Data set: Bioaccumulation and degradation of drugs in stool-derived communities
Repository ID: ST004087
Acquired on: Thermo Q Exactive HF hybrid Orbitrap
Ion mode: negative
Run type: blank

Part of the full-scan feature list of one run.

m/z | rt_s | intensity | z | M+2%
163.8968 | 20 | 2.2e5 | - | -
101.9329 | 20 | 2.2e5 | - | -
118.9234 | 20 | 2.1e5 | - | -
257.8193 | 20 | 1.9e5 | - | -
174.9257 | 20 | 1.8e5 | - | -
146.9230 | 20 | 1.8e5 | - | -
255.8223 | 20 | 1.7e5 | - | -
290.8541 | 20 | 1.6e5 | - | -
113.9255 | 20 | 1.4e5 | - | -
285.9088 | 20 | 1.4e5 | - | -
145.9229 | 20 | 1.3e5 | - | -
221.9027 | 20 | 1.2e5 | - | -
145.9411 | 20 | 1.2e5 | - | -
233.9357 | 20 | 1.1e5 | - | -
267.8482 | 20 | 1.0e5 | - | -
132.9227 | 20 | 1.0e5 | - | -
194.9051 | 20 | 9.9e4 | - | -
119.9068 | 20 | 9.7e4 | - | -
390.8708 | 20 | 8.9e4 | - | -
147.9263 | 20 | 8.4e4 | - | -
294.8310 | 20 | 8.2e4 | - | -
194.9239 | 20 | 8.2e4 | - | -
142.9283 | 20 | 7.7e4 | - | -
186.9335 | 20 | 7.6e4 | - | -
148.9181 | 20 | 7.2e4 | - | -
185.9469 | 20 | 6.9e4 | - | -
235.9085 | 20 | 6.8e4 | - | -
259.8165 | 20 | 6.7e4 | - | -
307.8561 | 20 | 6.3e4 | - | -
124.0396 | 20 | 5.6e4 | - | -
102.9314 | 20 | 5.5e4 | - | -
230.8820 | 20 | 4.9e4 | - | -
130.9358 | 20 | 4.9e4 | - | -
101.9404 | 20 | 4.5e4 | - | -
135.0444 | 20 | 3.5e4 | - | -
94.9798 | 20 | 3.5e4 | - | -
258.9160 | 21 | 2.0e5 | - | -
349.8676 | 21 | 1.7e5 | - | -
228.0699 | 21 | 1.4e5 | - | -
98.9383 | 21 | 9.6e4 | - | -
190.8806 | 21 | 8.2e4 | - | -
335.8914 | 21 | 7.8e4 | - | -
177.9026 | 21 | 7.7e4 | - | -
90.9872 | 21 | 7.6e4 | - | -
315.8336 | 21 | 7.2e4 | - | -
170.8702 | 21 | 6.4e4 | - | -
146.9057 | 21 | 6.2e4 | - | -
182.8961 | 21 | 5.8e4 | - | -
223.9083 | 21 | 5.6e4 | - | -
160.9349 | 21 | 5.2e4 | - | -
222.9996 | 21 | 5.2e4 | - | -
326.8302 | 21 | 5.1e4 | - | -
317.8303 | 21 | 4.8e4 | - | -
334.8637 | 21 | 4.8e4 | - | -
187.1084 | 21 | 4.4e4 | - | -
325.8626 | 21 | 4.3e4 | - | -
375.0278 | 21 | 4.3e4 | - | -
128.0709 | 21 | 4.2e4 | - | -
399.0093 | 21 | 4.2e4 | - | -
229.1556 | 21 | 4.1e4 | - | -
136.0397 | 21 | 4.1e4 | - | -
238.9152 | 21 | 3.8e4 | - | -
279.0083 | 21 | 3.8e4 | - | -
184.0069 | 21 | 2.9e4 | - | -
180.8991 | 21 | 2.2e5 | - | -
140.9854 | 21 | 1.6e5 | - | -
160.8414 | 21 | 1.5e5 | - | -
162.8385 | 21 | 1.4e5 | - | -
340.8359 | 21 | 1.4e5 | 1 | -
136.9091 | 21 | 1.2e5 | - | -
195.0297 | 21 | 7.5e4 | - | -
129.0298 | 21 | 7.5e4 | - | -
147.9413 | 21 | 6.9e4 | - | -
164.8355 | 21 | 5.4e4 | - | -
287.0128 | 21 | 5.4e4 | - | -
229.0090 | 21 | 5.2e4 | - | -
276.0180 | 21 | 5.2e4 | - | -
221.0040 | 21 | 5.1e4 | - | -
109.0399 | 21 | 5.0e4 | - | -
191.9279 | 21 | 4.4e4 | - | -
172.8673 | 21 | 4.4e4 | - | -
144.0449 | 21 | 4.2e4 | - | -
388.8420 | 21 | 4.2e4 | - | -
135.0099 | 21 | 4.0e4 | - | -
138.9061 | 21 | 3.6e4 | - | -
655.4223 | 22 | 6.9e4 | - | -
193.0087 | 22 | 6.2e4 | - | -
137.0349 | 22 | 5.5e4 | - | -
244.9856 | 22 | 5.1e4 | - | -
149.9938 | 22 | 4.5e4 | - | -
207.1387 | 22 | 4.1e4 | - | -
126.8803 | 22 | 3.7e4 | - | -
172.0974 | 22 | 3.4e4 | - | -
142.0502 | 22 | 6.8e4 | - | -
106.0403 | 22 | 3.2e4 | - | -
194.9881 | 22 | 1.3e5 | - | -
149.0023 | 22 | 7.4e4 | - | -
112.9802 | 22 | 5.6e4 | - | -
122.0240 | 22 | 4.1e4 | - | -
307.0198 | 22 | 4.0e4 | - | -
